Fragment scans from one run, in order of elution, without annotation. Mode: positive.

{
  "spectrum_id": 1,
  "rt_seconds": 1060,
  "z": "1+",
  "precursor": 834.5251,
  "moz": [747.5308, 736.5802, 667.6160, 649.5748, 627.5558, 207.9787],
  "relInt": [42, 8, 3, 100, 20, 17]
}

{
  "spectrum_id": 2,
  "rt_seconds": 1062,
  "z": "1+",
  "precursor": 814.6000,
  "moz": [756.5522, 755.5923, 754.4691, 673.5088, 629.5283, 628.6298, 627.5146],
  "relInt": [37, 3, 3, 5, 100, 19, 13]
}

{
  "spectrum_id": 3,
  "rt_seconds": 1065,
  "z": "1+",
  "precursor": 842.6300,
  "moz": [824.6600, 821.5046, 810.8428, 807.7756, 806.6212, 805.5116, 804.5529, 802.6503, 784.6838, 783.5868, 782.5298, 771.5810, 760.4919, 755.4717, 746.8438, 702.4453, 680.6811, 662.3028, 659.4601, 657.6708, 601.4678, 600.1763, 540.3046, 518.4097, 465.4293, 464.4229, 184.0736],
  "relInt": [5, 2, 2, 5, 4, 47, 100, 4, 81, 25, 11, 9, 3, 3, 2, 3, 3, 3, 4, 9, 3, 10, 3, 7, 2, 7, 2]
}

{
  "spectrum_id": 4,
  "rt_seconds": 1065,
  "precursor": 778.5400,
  "moz": [778.5354, 719.4629, 595.4698, 573.4880, 463.2218, 184.0734, 146.9819],
  "relInt": [31, 57, 100, 26, 3, 6, 51]
}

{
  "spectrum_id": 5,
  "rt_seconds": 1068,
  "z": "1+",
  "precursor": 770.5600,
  "moz": [186.0366, 185.0220, 184.0231],
  "relInt": [7, 25, 100]
}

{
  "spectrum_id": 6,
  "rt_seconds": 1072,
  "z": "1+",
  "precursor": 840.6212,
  "moz": [823.7433, 808.7680, 807.6227, 805.6490, 804.6598, 797.5839, 796.6479, 782.6295, 781.5567, 780.5887, 753.5469, 720.4410, 657.7498, 655.6617, 654.6302, 653.4705, 630.5036, 502.3056, 184.1256],
  "relInt": [2, 3, 2, 3, 4, 7, 3, 100, 16, 8, 5, 2, 4, 58, 6, 7, 6, 2, 4]
}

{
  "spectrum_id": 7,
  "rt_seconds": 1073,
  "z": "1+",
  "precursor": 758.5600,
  "moz": [185.9838, 184.9857, 184.0007],
  "relInt": [10, 27, 100]
}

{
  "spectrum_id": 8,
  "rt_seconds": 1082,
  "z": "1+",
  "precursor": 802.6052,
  "moz": [743.5235, 720.4594, 702.6941, 702.6356, 683.4434, 619.5266, 618.5259, 576.8149, 461.8203, 445.2192, 444.2177, 368.8370, 355.2728, 296.2118, 290.3144, 205.8888, 185.0762, 184.0733, 159.2053, 154.9764, 146.9820, 105.1238],
  "relInt": [24, 8, 3, 3, 7, 100, 10, 3, 3, 5, 8, 3, 3, 3, 3, 3, 5, 48, 3, 3, 16, 3]
}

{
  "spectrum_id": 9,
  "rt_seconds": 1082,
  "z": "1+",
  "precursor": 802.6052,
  "moz": [744.6379, 743.6105, 742.6214, 720.5402, 619.6312],
  "relInt": [100, 37, 16, 2, 2]
}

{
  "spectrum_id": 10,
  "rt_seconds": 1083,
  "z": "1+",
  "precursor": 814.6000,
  "moz": [756.5141, 673.4880, 629.5317, 628.5632, 627.5420, 184.0701],
  "relInt": [73, 11, 100, 16, 10, 3]
}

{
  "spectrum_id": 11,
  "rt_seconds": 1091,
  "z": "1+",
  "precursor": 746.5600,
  "moz": [746.5656, 728.6526, 622.5646, 385.3983, 362.2982, 186.1193, 185.0774, 184.0748],
  "relInt": [5, 2, 12, 3, 7, 10, 27, 100]
}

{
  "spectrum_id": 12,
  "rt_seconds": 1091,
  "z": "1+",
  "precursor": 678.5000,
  "moz": [537.4781, 536.4752, 535.4714, 254.2552, 210.1930, 209.1901, 184.0732, 123.1167, 121.1010, 109.1010, 97.1011, 95.0853],
  "relInt": [100, 13, 11, 2, 3, 4, 14, 2, 3, 4, 2, 4]
}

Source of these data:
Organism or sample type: Homo sapiens
Instrument: LTQ Velos ETD
This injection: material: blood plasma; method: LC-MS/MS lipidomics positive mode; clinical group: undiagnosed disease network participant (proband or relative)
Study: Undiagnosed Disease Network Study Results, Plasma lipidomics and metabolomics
